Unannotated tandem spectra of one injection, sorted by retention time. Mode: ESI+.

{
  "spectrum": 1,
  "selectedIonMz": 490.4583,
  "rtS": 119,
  "peak_list": [[58.0623, 59], [140.1496, 118], [351.3226, 295], [377.3249, 118], [377.3604, 59], [490.4545, 999]]
}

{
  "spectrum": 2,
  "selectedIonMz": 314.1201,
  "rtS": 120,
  "peak_list": [[44.0476, 250], [62.0574, 250], [99.0865, 250], [130.0621, 250], [136.0642, 999], [146.0870, 250], [146.1006, 250], [152.0677, 250], [158.0695, 250], [158.0801, 250], [256.2715, 250], [296.3370, 250]]
}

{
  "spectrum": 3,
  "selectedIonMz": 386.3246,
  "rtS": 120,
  "peak_list": [[85.0276, 999], [91.0524, 333], [269.2335, 333], [386.3259, 333]]
}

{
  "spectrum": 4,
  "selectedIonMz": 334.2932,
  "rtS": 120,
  "peak_list": [[45.0314, 333], [88.0762, 999], [104.0671, 333], [242.2493, 999], [254.2397, 333], [286.2619, 666], [286.2762, 333], [286.2928, 333], [316.2674, 333]]
}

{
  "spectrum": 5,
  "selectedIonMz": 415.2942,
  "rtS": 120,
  "peak_list": [[89.0601, 908], [91.0524, 182], [119.0875, 999], [133.0811, 363], [133.0860, 363], [254.2889, 182], [295.2471, 182], [312.2518, 182], [312.2692, 363], [312.2940, 726], [415.2895, 545]]
}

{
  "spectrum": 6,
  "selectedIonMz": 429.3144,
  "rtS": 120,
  "peak_list": [[130.0493, 333], [256.2715, 333], [268.2867, 333], [268.2982, 333], [309.2569, 333], [326.2740, 999], [326.2918, 999], [326.3172, 999], [429.3176, 666]]
}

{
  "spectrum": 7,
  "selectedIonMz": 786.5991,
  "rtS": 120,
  "peak_list": [[184.0724, 490], [786.6001, 999]]
}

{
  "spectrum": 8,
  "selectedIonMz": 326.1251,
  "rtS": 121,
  "peak_list": [[56.0478, 999], [74.0557, 999], [95.0812, 999], [102.0529, 999], [104.0500, 999], [146.0565, 999], [147.0381, 999], [164.0670, 999], [230.0860, 999], [248.0691, 999]]
}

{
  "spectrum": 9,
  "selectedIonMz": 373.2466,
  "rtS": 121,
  "peak_list": [[73.0458, 500], [87.0270, 500], [130.0462, 500], [255.2222, 500], [266.9881, 999], [267.0110, 999], [269.0032, 500], [270.2308, 999], [355.0626, 500], [356.2207, 500]]
}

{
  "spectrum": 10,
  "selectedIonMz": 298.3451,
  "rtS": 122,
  "peak_list": [[61.0081, 61], [75.0275, 44], [136.0594, 999]]
}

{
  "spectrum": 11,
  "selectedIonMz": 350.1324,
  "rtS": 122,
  "peak_list": [[84.0522, 206], [89.0522, 69], [95.0784, 69], [96.0634, 69], [113.0640, 69], [124.0422, 69], [136.0709, 69], [146.1109, 69], [151.0956, 137], [151.1042, 69], [173.0681, 137], [174.0529, 69], [200.0677, 69], [200.0896, 206], [218.0863, 999], [244.2154, 69], [244.2285, 137], [260.0875, 69]]
}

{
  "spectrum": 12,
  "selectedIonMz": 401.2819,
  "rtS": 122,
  "peak_list": [[57.0676, 184], [60.0797, 184], [85.0329, 552], [86.0283, 184], [86.0349, 184], [89.0615, 184], [112.0368, 368], [130.0477, 368], [183.1432, 184], [240.2283, 184], [240.2566, 368], [240.2697, 184], [281.2367, 184], [298.2682, 999], [342.2531, 184], [401.2805, 184]]
}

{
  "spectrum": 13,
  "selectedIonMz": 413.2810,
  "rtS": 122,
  "peak_list": [[97.0133, 324], [121.0987, 162], [130.0413, 162], [147.1181, 162], [162.0142, 162], [162.0250, 162], [195.1274, 162], [252.2539, 162], [252.2696, 324], [310.2661, 648], [310.2760, 999], [321.2274, 162], [413.2789, 486]]
}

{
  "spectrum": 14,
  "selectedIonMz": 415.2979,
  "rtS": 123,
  "peak_list": [[45.0352, 500], [73.0481, 500], [87.0257, 250], [89.0601, 500], [119.0921, 999], [130.0397, 250], [133.0876, 500], [135.0727, 250], [135.1136, 250], [312.2569, 500], [312.2792, 500], [312.3140, 250], [398.2658, 250]]
}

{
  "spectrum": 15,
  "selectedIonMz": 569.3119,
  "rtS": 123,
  "peak_list": [[89.0615, 224], [184.0724, 224], [185.0728, 112], [312.3314, 112], [569.3109, 999]]
}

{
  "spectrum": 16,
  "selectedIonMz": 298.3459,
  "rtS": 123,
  "peak_list": [[61.0113, 122], [136.0609, 999]]
}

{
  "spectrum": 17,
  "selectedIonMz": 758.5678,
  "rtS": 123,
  "peak_list": [[184.0743, 823], [758.5767, 999]]
}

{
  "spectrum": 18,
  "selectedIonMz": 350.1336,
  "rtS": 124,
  "peak_list": [[77.0356, 127], [77.0406, 64], [84.0509, 64], [84.0599, 64], [89.0495, 64], [96.0496, 64], [107.0484, 64], [133.0504, 64], [173.0717, 127], [173.0772, 64], [200.0716, 64], [200.0875, 64], [218.0945, 999], [244.2218, 64], [260.0942, 64], [296.1195, 64]]
}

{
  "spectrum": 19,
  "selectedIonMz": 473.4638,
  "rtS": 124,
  "peak_list": [[228.2288, 799], [228.2437, 400], [256.2603, 999], [256.2783, 799], [284.2849, 200], [284.2944, 200], [455.4004, 200]]
}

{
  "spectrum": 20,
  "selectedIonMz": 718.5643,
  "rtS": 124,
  "peak_list": [[184.0724, 999], [577.5181, 136], [718.5621, 696]]
}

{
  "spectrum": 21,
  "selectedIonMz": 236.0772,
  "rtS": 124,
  "peak_list": [[57.0708, 200], [87.0414, 200], [103.0475, 200], [111.0514, 200], [114.1198, 200], [120.0340, 200], [148.0485, 200], [164.0471, 200], [165.0620, 999], [166.0673, 200], [186.1929, 200], [208.1417, 400], [218.1298, 200]]
}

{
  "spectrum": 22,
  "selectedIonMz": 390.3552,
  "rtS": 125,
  "peak_list": [[226.1066, 250], [298.2925, 250], [311.1405, 250], [312.1353, 749], [312.1526, 999], [390.3580, 500]]
}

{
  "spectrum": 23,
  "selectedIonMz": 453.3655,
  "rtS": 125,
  "peak_list": [[210.1823, 999], [210.1966, 500], [251.1529, 500]]
}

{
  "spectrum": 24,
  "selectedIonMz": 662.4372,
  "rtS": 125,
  "peak_list": [[184.0593, 200], [184.0784, 999], [521.4371, 200]]
}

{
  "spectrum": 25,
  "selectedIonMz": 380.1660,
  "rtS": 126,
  "peak_list": [[45.0314, 666], [46.0642, 333], [89.0523, 333], [89.0616, 333], [160.0405, 999], [176.0628, 333], [236.0737, 333]]
}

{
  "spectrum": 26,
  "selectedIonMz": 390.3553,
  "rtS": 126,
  "peak_list": [[57.0687, 86], [88.0790, 86], [89.0536, 86], [188.0711, 86], [198.0475, 86], [280.1211, 86], [285.2527, 86], [287.2498, 86], [292.3043, 257], [298.2952, 171], [298.3050, 86], [298.3219, 257], [311.1160, 86], [312.1480, 485], [342.3367, 171], [390.3528, 999]]
}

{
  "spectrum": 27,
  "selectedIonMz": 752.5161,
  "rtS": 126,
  "peak_list": [[86.0949, 45], [184.0745, 387], [361.2751, 45], [363.2811, 45], [569.4323, 45], [611.5179, 45], [611.5492, 45], [693.4318, 113], [693.4984, 45], [732.5562, 999], [752.5095, 610]]
}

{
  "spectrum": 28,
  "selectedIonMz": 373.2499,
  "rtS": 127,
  "peak_list": [[73.0433, 999], [85.0225, 333], [86.0309, 333], [97.0949, 333], [125.0897, 333], [212.2304, 333], [268.9985, 333], [270.2098, 333], [270.2422, 666], [302.0906, 333], [355.0571, 333], [373.2473, 333]]
}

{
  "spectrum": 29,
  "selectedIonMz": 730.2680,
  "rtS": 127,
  "peak_list": [[184.0705, 999]]
}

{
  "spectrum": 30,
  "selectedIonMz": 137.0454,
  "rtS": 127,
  "peak_list": [[42.0343, 333], [55.0268, 333], [67.0272, 333], [79.0516, 333], [92.0218, 333], [110.0275, 333], [119.0354, 666], [119.0415, 333], [120.0217, 333], [120.0371, 333], [120.0463, 333], [137.0479, 999]]
}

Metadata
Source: Homo sapiens
MS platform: ABI Sciex 6600 TripleTOF
Strain: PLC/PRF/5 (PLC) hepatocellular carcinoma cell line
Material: Cultured cells
Genotype: circLARP2 knockout
Sample: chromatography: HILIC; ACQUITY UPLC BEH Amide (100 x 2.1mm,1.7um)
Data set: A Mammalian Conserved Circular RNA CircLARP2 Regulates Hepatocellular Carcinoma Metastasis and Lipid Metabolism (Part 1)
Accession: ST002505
